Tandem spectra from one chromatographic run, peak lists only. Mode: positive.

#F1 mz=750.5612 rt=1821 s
236.242:3 503.329:5 601.673:3 633.837:3 649.621:4 650.677:4 662.657:5 663.562:7 675.571:4 687.737:6 688.678:4 689.778:13 690.614:20 696.821:4 705.464:4 713.617:5 714.714:11 715.624:7 718.523:3 730.649:4 731.699:39 732.637:100 733.574:25

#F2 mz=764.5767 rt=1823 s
102.128:100 109.101:4

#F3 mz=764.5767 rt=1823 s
322.280:4 489.527:4 493.518:5 501.314:4 519.495:4 520.544:5 548.504:5 562.481:4 576.534:6 606.477:3 627.664:4 629.586:4 633.891:3 660.673:4 668.771:4 672.086:4 675.310:4 676.397:6 688.072:14 690.695:7 702.574:4 703.620:6 704.557:12 706.733:10 711.696:6 716.805:6 717.556:4 719.039:6 720.759:4 727.787:7 728.648:12 729.543:14 736.759:3 745.914:62 746.694:100 747.695:20

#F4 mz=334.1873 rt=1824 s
95.127:5 97.129:9 101.100:14 109.115:5 111.109:4 113.068:8 115.079:8 125.169:4 137.013:4 139.155:4 149.099:8 154.842:5 164.040:4 167.169:6 169.209:10 171.039:10 178.145:4 179.099:5 180.149:11 183.202:5 195.121:4 204.202:5 215.129:4 229.200:4 234.250:4 235.215:7 257.181:7 274.189:20 276.202:13 290.260:8 292.211:9 298.282:9 299.147:9 315.162:7 316.226:100 317.120:33

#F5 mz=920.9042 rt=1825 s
633.616:3 635.671:3 643.627:4 647.697:4 660.737:5 662.350:6 676.544:7 688.646:3 730.635:4 734.526:3 789.674:4 790.489:4 802.908:8 807.811:3 826.645:3 832.631:4 842.045:4 844.940:4 846.897:4 858.852:6 859.941:9 860.869:14 861.748:4 862.681:6 863.739:3 866.925:6 872.770:3 874.790:3 878.849:4 884.705:12 885.726:14 886.703:4 887.932:3 902.077:27 902.834:100 903.796:45

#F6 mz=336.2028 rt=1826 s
95.131:5 113.147:3 114.982:4 123.094:12 124.099:3 137.163:9 138.024:3 152.055:3 164.149:9 169.020:7 204.171:5 206.164:3 222.231:6 224.098:3 237.242:5 262.240:6 274.318:5 276.214:13 278.229:10 290.268:8 292.310:3 294.204:4 300.221:14 301.156:15 318.214:100 319.228:24

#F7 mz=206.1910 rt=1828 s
84.012:5 96.087:19 110.123:9 124.100:13 133.124:13 134.108:15 135.049:30 136.130:34 142.037:9 147.825:31 150.166:31 163.045:25 164.089:44 177.220:17 178.137:37 188.132:100 189.136:60

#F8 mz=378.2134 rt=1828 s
98.986:4 101.082:4 109.084:4 113.089:4 115.099:5 123.111:11 141.148:3 164.139:3 177.099:3 220.155:4 222.136:5 234.220:4 248.172:4 264.203:3 290.304:5 306.246:4 316.314:5 318.226:11 320.389:5 332.338:6 334.300:4 336.308:6 342.285:15 343.210:6 350.180:5 359.297:10 360.270:100 361.215:28

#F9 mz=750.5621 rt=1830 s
307.090:4 519.529:5 520.895:4 589.347:5 596.164:4 604.314:6 620.483:7 632.697:5 637.579:6 644.514:4 650.624:4 651.624:4 662.716:7 663.592:12 669.776:5 671.486:4 672.671:6 674.179:8 675.684:4 688.583:7 689.669:5 690.686:19 691.532:6 692.646:11 697.650:5 700.336:4 701.351:4 705.589:5 714.693:29 715.712:13 716.655:6 718.644:5 721.749:6 731.624:61 732.680:100 733.764:44

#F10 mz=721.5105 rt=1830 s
533.442:4 591.519:8 603.634:5 605.560:8 607.653:4 632.707:5 633.541:5 645.500:3 646.799:4 647.619:5 658.590:5 659.656:6 660.599:17 661.513:70 662.659:5 663.596:6 664.716:6 665.463:9 674.677:6 675.581:8 684.503:8 685.523:14 686.598:9 702.633:74 703.624:100 704.695:18

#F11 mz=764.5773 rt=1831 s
102.128:100 125.133:3 288.730:4 335.952:4 362.857:3 421.514:3 485.966:3 521.273:5 523.620:3 637.577:3 746.565:5 746.687:4

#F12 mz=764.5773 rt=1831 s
191.039:4 283.149:5 306.142:4 384.368:4 412.339:4 466.339:10 517.431:5 518.308:4 573.496:4 634.608:5 638.704:5 646.713:5 652.659:4 658.751:4 662.746:5 664.684:7 673.644:6 676.803:4 686.872:4 700.666:7 701.717:6 702.705:6 703.914:12 704.803:27 706.671:5 707.841:8 710.837:9 711.569:5 717.884:4 718.949:5 728.717:20 729.637:20 730.565:10 745.979:51 746.719:100 747.716:48

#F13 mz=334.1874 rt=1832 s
97.103:8 99.091:4 111.108:6 113.102:8 115.145:10 121.083:4 123.127:8 137.149:4 139.131:5 149.043:12 153.131:4 155.157:5 167.083:7 169.144:6 171.112:9 179.171:3 180.116:8 183.131:4 204.214:3 207.113:4 235.169:4 256.224:4 257.208:5 260.161:4 274.240:16 275.260:3 277.229:3 288.314:9 292.264:7 298.360:4 299.088:5 306.262:3 316.213:100 317.144:29

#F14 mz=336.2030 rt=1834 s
97.109:6 109.066:4 123.069:8 137.043:5 139.090:3 148.949:3 151.089:4 162.210:3 164.142:16 169.175:6 179.136:8 182.179:4 204.215:4 206.125:4 222.101:8 237.154:7 243.012:4 248.255:5 265.215:4 276.211:20 277.194:5 278.171:9 279.287:4 285.191:3 290.236:11 294.256:7 300.155:13 301.173:13 308.283:5 318.236:100 319.203:29

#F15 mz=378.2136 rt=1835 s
109.094:4 122.088:3 123.107:4 194.077:4 210.197:3 234.060:4 263.863:5 276.216:4 278.112:4 279.288:3 290.226:5 304.238:3 316.096:4 318.259:15 320.186:6 321.315:4 332.264:7 334.339:5 336.278:5 342.166:9 343.243:4 350.299:3 360.272:100 361.154:20

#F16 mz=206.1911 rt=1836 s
108.139:21 109.080:10 135.129:4 136.127:46 149.142:6 150.116:39 161.118:27 162.142:10 164.049:46 165.195:25 178.071:27 188.104:100 189.178:38 201.179:7

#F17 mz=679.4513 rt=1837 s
567.298:10 605.488:6 607.480:5 619.505:3 623.336:49 661.395:100 662.473:19

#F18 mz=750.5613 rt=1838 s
364.314:7 433.200:4 505.505:5 520.751:4 545.466:6 558.453:5 559.593:4 562.527:4 628.706:4 641.775:4 647.586:5 661.616:9 662.358:5 663.642:8 671.686:5 674.812:6 675.694:7 676.549:6 687.699:9 688.777:10 689.921:19 690.729:10 692.700:8 696.602:9 704.749:5 705.791:4 706.720:5 713.680:20 714.787:17 715.737:14 717.663:5 718.725:4 720.549:6 731.719:64 732.677:100 733.569:37

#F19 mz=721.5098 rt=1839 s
309.333:4 391.352:3 437.377:3 549.500:4 573.235:4 577.519:3 591.437:10 603.521:5 605.565:8 607.534:4 622.617:3 631.399:5 632.498:5 633.580:4 643.596:4 645.510:5 646.718:5 647.559:8 658.741:9 659.732:9 661.428:88 662.618:10 663.516:5 664.565:4 665.434:14 667.706:4 674.631:4 675.649:8 676.601:3 684.734:7 685.666:21 686.598:10 702.027:6 702.737:81 703.622:100 704.598:19

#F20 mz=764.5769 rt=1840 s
229.199:4 307.046:3 372.158:3 386.719:4 435.718:4 447.464:5 536.511:5 548.704:4 577.500:6 582.603:4 601.758:4 629.451:4 648.544:4 663.603:9 664.453:5 678.139:4 686.657:5 687.705:5 690.681:6 694.813:4 703.713:5 704.768:18 706.863:8 707.686:4 708.789:3 710.648:7 711.875:3 715.226:5 718.415:4 720.750:4 728.057:8 728.720:11 729.613:13 745.685:42 746.671:100 747.672:26

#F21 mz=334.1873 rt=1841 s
99.121:5 101.052:10 111.098:10 115.137:10 123.155:12 124.105:4 125.150:5 127.058:5 137.089:8 138.122:4 149.080:9 152.130:4 153.128:3 155.161:5 163.195:4 165.199:4 167.152:7 169.164:6 180.136:5 183.090:5 204.156:4 210.268:4 220.172:7 225.102:4 235.254:4 257.112:5 274.177:21 275.176:5 276.282:7 288.210:6 292.273:9 298.187:9 299.180:11 315.246:10 316.211:100 317.199:36

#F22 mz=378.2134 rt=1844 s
99.070:6 113.151:3 115.110:4 124.059:4 141.086:3 178.114:4 222.223:4 303.943:4 316.291:4 318.312:16 320.305:6 332.180:6 334.321:6 336.238:6 342.285:8 343.346:4 360.220:100 361.367:21

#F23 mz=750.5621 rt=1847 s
504.694:4 576.529:4 602.614:4 607.729:3 619.617:4 648.033:5 648.783:3 659.604:4 661.394:5 662.948:8 663.663:15 665.385:3 671.895:4 672.735:5 673.674:3 674.677:5 675.615:5 676.653:4 687.953:3 689.717:10 690.604:10 691.590:6 692.620:9 696.576:8 697.552:4 713.699:7 714.627:18 715.683:14 716.637:3 718.182:3 718.835:3 731.065:4 731.760:43 732.674:100 733.619:29 741.806:4

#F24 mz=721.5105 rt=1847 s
519.509:4 533.584:4 534.378:4 547.284:4 559.424:4 589.517:5 590.542:4 591.502:9 605.570:4 621.541:4 632.679:7 643.701:6 644.622:4 645.495:5 646.778:5 647.671:10 658.656:4 659.509:7 660.724:24 661.484:75 662.827:7 663.682:7 664.581:6 665.419:9 667.672:5 675.653:9 676.773:4 677.703:5 679.535:4 684.733:10 685.648:22 686.691:4 687.418:4 702.624:74 703.583:100 704.586:21

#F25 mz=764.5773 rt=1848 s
304.297:6 433.316:8 485.511:7 527.547:8 545.517:6 560.458:10 571.646:7 590.478:10 630.576:7 633.578:9 634.522:14 658.706:6 672.442:6 676.298:11 678.627:11 686.687:10 688.889:6 690.928:7 693.132:7 697.028:6 701.704:17 702.713:6 704.587:36 706.658:10 711.662:8 718.516:16 720.706:10 727.818:11 728.756:32 729.639:22 730.734:10 734.621:7 744.912:10 746.034:81 746.676:100 747.591:55

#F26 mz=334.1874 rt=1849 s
96.955:14 99.069:5 101.141:12 113.113:11 115.099:11 125.103:5 137.121:6 149.044:4 151.112:6 155.090:7 157.137:4 163.047:4 164.200:5 167.078:5 169.147:9 171.057:12 178.117:6 180.191:12 180.849:5 183.146:5 204.178:4 208.132:4 218.159:8 246.219:4 256.198:6 257.240:6 274.165:17 276.256:8 278.064:4 288.297:8 298.255:13 299.192:8 306.272:4 315.301:10 316.235:100 317.175:36

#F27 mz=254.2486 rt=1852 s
86.050:6 112.137:4 121.145:4 123.149:10 124.158:3 137.114:29 138.138:5 139.126:4 150.185:6 151.103:5 154.192:9 155.142:7 156.132:6 159.067:4 164.212:10 168.176:16 169.174:7 178.135:6 180.181:8 181.164:4 194.186:31 196.173:28 197.150:10 208.147:11 212.186:9 218.200:9 219.269:6 220.162:7 236.147:100 237.120:37

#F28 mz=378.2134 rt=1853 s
97.090:4 99.085:6 123.162:5 163.076:3 248.186:3 276.074:3 290.263:3 304.250:6 318.250:16 319.289:5 320.272:8 321.308:4 332.374:8 334.289:5 336.236:4 342.290:10 350.325:4 360.190:100 361.221:16

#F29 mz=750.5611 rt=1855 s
215.272:4 468.297:5 489.548:6 493.168:5 518.769:5 575.581:5 592.397:4 604.617:5 611.715:4 620.561:5 636.367:6 646.674:4 660.941:8 662.698:10 663.513:12 669.662:6 672.675:9 673.739:4 675.008:7 678.560:5 687.762:10 688.696:6 689.819:12 690.700:19 691.524:5 692.495:6 697.498:4 704.637:5 705.707:9 713.766:12 714.764:16 715.620:8 730.778:6 731.719:46 732.644:100 733.495:33

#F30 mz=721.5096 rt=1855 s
477.455:4 504.496:3 531.536:5 533.406:4 535.585:4 547.489:4 553.527:4 589.666:5 591.487:6 604.851:3 605.564:6 606.705:3 607.701:3 627.459:3 632.590:3 633.685:4 643.860:3 645.713:4 646.737:3 647.624:5 659.666:4 660.637:15 661.520:52 662.701:4 663.648:6 664.603:4 665.439:14 675.625:8 677.696:4 679.704:4 684.684:5 685.595:15 686.601:8 702.622:59 703.633:100 704.769:13

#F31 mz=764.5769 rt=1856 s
343.239:4 479.916:5 502.550:5 518.341:5 537.561:4 559.749:3 562.267:5 574.452:3 615.656:4 662.471:3 663.486:5 664.708:7 669.714:3 682.752:3 686.794:5 688.629:3 701.285:3 701.987:5 703.744:3 704.537:8 705.459:4 706.773:3 707.693:4 710.585:4 717.920:3 722.584:8 728.741:14 729.597:10 745.633:40 746.689:100 747.635:19

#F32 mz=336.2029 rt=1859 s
97.034:6 109.148:3 111.108:5 113.001:4 115.103:5 123.076:13 124.124:3 137.097:12 152.170:5 157.137:3 164.124:9 169.195:4 179.202:6 182.197:5 194.191:3 204.133:6 210.226:4 222.226:10 234.226:3 237.278:6 248.173:8 262.257:5 276.203:17 278.249:8 279.298:4 290.227:9 294.319:6 300.213:21 301.213:9 318.220:100 319.173:34

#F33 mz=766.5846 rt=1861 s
177.131:3 291.135:10 335.180:4 636.669:4 661.490:5 678.692:4 679.547:5 705.615:5 706.569:8 708.572:5 722.700:3 730.823:6 731.639:5 747.964:36 748.941:73 749.592:100

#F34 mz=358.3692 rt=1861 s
357.357:29 358.188:1 358.221:2 358.278:2 358.369:100 358.405:1 358.433:1

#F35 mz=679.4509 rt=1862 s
567.348:9 605.383:6 607.449:5 623.317:44 661.378:100 662.415:21

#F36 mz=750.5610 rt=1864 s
364.329:5 443.421:4 505.484:3 517.735:5 531.629:4 578.306:5 617.522:4 618.545:4 619.548:5 620.469:6 633.452:4 634.471:4 643.415:3 648.197:4 650.255:4 655.736:4 661.722:3 662.514:7 663.609:11 678.699:3 687.802:8 689.665:6 690.698:12 691.762:5 692.471:7 693.248:4 704.850:4 705.625:5 706.506:3 713.769:9 714.639:12 715.693:10 731.636:54 732.604:100 733.568:25 740.774:4

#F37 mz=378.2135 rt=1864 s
97.126:5 99.073:8 109.133:5 113.071:4 115.118:4 123.138:8 137.099:4 139.031:4 173.103:3 195.203:3 248.173:4 262.117:3 266.296:5 290.326:5 316.189:5 318.266:16 319.234:6 320.281:9 321.321:4 332.312:8 333.265:3 334.384:8 336.296:4 342.266:5 343.220:6 359.198:3 360.264:100 361.228:25

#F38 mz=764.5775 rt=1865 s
102.128:100 103.861:4 145.943:4 161.812:4 248.104:4 395.384:5 468.841:4 469.258:5 499.007:5 503.956:5 522.964:5 619.120:4 640.452:7 647.844:5 648.954:4

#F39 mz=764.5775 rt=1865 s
291.264:4 312.323:4 379.322:4 381.371:4 441.531:4 477.015:4 492.469:6 508.617:4 574.200:11 579.441:5 606.566:4 632.660:5 633.860:8 634.510:5 635.612:5 646.778:6 650.747:4 659.629:4 660.401:5 673.088:8 684.651:4 686.493:5 688.641:11 690.074:5 701.810:7 704.643:20 705.858:5 706.538:4 720.291:4 727.600:7 728.648:19 729.544:17 744.983:5 745.802:68 746.657:100 747.665:38

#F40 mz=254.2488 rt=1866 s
100.091:84 121.118:4 127.101:4 137.132:31 138.120:11 139.156:3 149.188:5 152.109:3 154.118:12 155.201:22 156.183:7 164.196:5 168.096:22 169.078:6 177.153:3 179.150:12 182.049:31 184.164:9 194.130:35 195.168:6 196.153:34 197.137:17 208.104:10 212.239:3 218.137:12 219.226:11 220.182:4 236.144:100 237.137:33

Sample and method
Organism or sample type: Homo sapiens
Mass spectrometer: LTQ Orbitrap Velos
Sample: material: cells; treatment: SARS-CoV-2 infection (USA-WA1/2020); strain: HEK293T-ACE2; time: 24 h
Study: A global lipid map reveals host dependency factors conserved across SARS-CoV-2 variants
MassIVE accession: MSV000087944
